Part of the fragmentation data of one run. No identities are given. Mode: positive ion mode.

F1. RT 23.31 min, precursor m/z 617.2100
mass,int
573.2228,0.38
529.3433,0.33
491.1459,0.50
441.0887,0.08
335.1151,0.61
317.1940,0.17
309.0885,0.09
299.2206,0.19
291.2527,1.00
279.1881,0.11
273.2518,0.08
265.1391,0.11
255.1262,0.09
247.2031,0.32
235.1269,0.12
220.9934,0.14
177.0642,0.12
175.1697,0.09

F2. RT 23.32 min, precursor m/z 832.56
mass,int
547.3552,0.11
546.3490,0.47
529.3774,0.19
528.3467,0.73
523.3828,0.23
522.3380,0.96
505.3864,0.25
504.3796,1.00
236.1807,0.14

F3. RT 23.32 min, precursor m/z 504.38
mass,int
461.4085,0.25
460.3830,1.00
418.3420,0.07
417.2608,0.32
269.1762,0.06
236.2395,0.03
218.0367,0.09
201.0366,0.03
200.1149,0.40
162.1363,0.11
145.0401,0.06
144.0590,0.87

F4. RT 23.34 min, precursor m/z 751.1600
mass,int
708.1075,0.03
707.1705,0.94
706.5656,0.07
692.0942,0.03
675.0123,0.04
671.2637,0.37
656.1644,0.11
655.1558,0.05
627.3116,0.05
626.2332,1.00
625.1379,0.51
552.2745,0.17

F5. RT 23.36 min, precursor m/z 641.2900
mass,int
597.3315,0.13
553.2291,0.13
459.2665,1.00
415.3074,0.12
397.2028,0.03
371.2031,0.10
353.1019,0.05
327.2435,0.04
315.0290,0.12
309.1351,0.08
270.8706,0.04
265.1243,0.11
221.1708,0.09
182.9993,0.03
177.0241,0.04

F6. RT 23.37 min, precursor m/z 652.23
mass,int
634.2553,0.04
608.2986,0.08
581.2216,0.03
580.2589,0.40
579.2923,1.00
578.4267,0.31
565.1736,0.13
564.1689,0.42
550.1984,0.08
520.2220,0.13
519.2306,0.31

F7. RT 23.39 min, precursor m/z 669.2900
mass,int
625.3684,0.61
581.3132,0.34
563.2319,0.06
537.3439,0.13
493.1877,0.08
459.2657,1.00
449.3847,0.09
415.2465,0.10
405.1034,0.05
397.2053,0.11
371.2324,0.09
353.1435,0.25
343.1512,0.60
309.1218,0.24
299.1648,0.53
265.0983,0.27
255.0705,0.06
221.1558,0.24

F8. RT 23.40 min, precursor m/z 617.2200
mass,int
573.2984,0.31
529.2521,0.38
491.2740,0.52
485.2477,0.10
447.1528,0.09
403.2018,0.09
335.2426,0.48
317.2917,0.19
309.2062,0.16
299.1723,0.22
291.2491,1.00
289.2102,0.11
279.1675,0.15
265.1050,0.14
247.2445,0.27
235.0932,0.15
221.0070,0.12
177.1105,0.14

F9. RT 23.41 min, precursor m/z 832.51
mass,int
547.3723,0.12
546.3577,0.43
529.3469,0.22
528.3190,0.70
523.3577,0.23
522.3473,1.00
520.3256,0.04
505.4622,0.22
504.3644,0.97
502.3300,0.04
236.0839,0.12

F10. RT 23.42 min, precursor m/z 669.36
mass,int
651.1956,0.11
625.2454,0.55
581.3848,0.49
537.2446,0.15
493.3559,0.14
459.2646,1.00
449.2567,0.12
415.2324,0.17
397.2461,0.11
371.2665,0.18
353.1323,0.21
343.0327,0.71
327.2740,0.10
309.1236,0.26
299.1763,0.50
265.0691,0.29
255.0511,0.08
221.0034,0.21

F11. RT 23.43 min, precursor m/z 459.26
mass,int
441.0880,0.14
415.2089,1.00
397.2776,0.10
371.2219,0.89
353.3002,0.10
327.1856,0.09
311.3510,0.05
309.0744,0.26
283.0859,0.13
265.0801,0.08
245.0331,0.05
222.1751,0.05
221.1062,0.33
177.0173,0.63
133.0675,0.95
131.0885,0.08

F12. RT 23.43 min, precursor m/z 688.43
mass,int
671.2904,0.21
670.3334,1.00
669.3260,0.92
460.2596,0.05
459.2252,0.11
353.0858,0.03
344.1125,0.04
343.0909,0.07
309.1448,0.03
299.1466,0.06
265.0919,0.04

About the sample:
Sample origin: Ostreococcus marinus
Instrument: LTQ XL
Study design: Total lipid extracts of five marine eukaryotic phytoplankton cultures were profiled by intact polar lipid mass spectrometry in positive mode. The design compares lipid profiles across different phytoplankton species, with one Pelagomonas culture grown without iron.
Preparation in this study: Total lipid extracts of phytoplankton cultures analysed by LC-MS on an LTQ XL in positive ion mode.
Method: LTQ XL, positive mode
Extract: total lipid extract
Study: Eukaryotic marine phytoplankton cultures total lipid extracts positive mode
Tags: intact polar lipids, eukaryotic marine phytoplankton, phytoplankton cultures, lipids
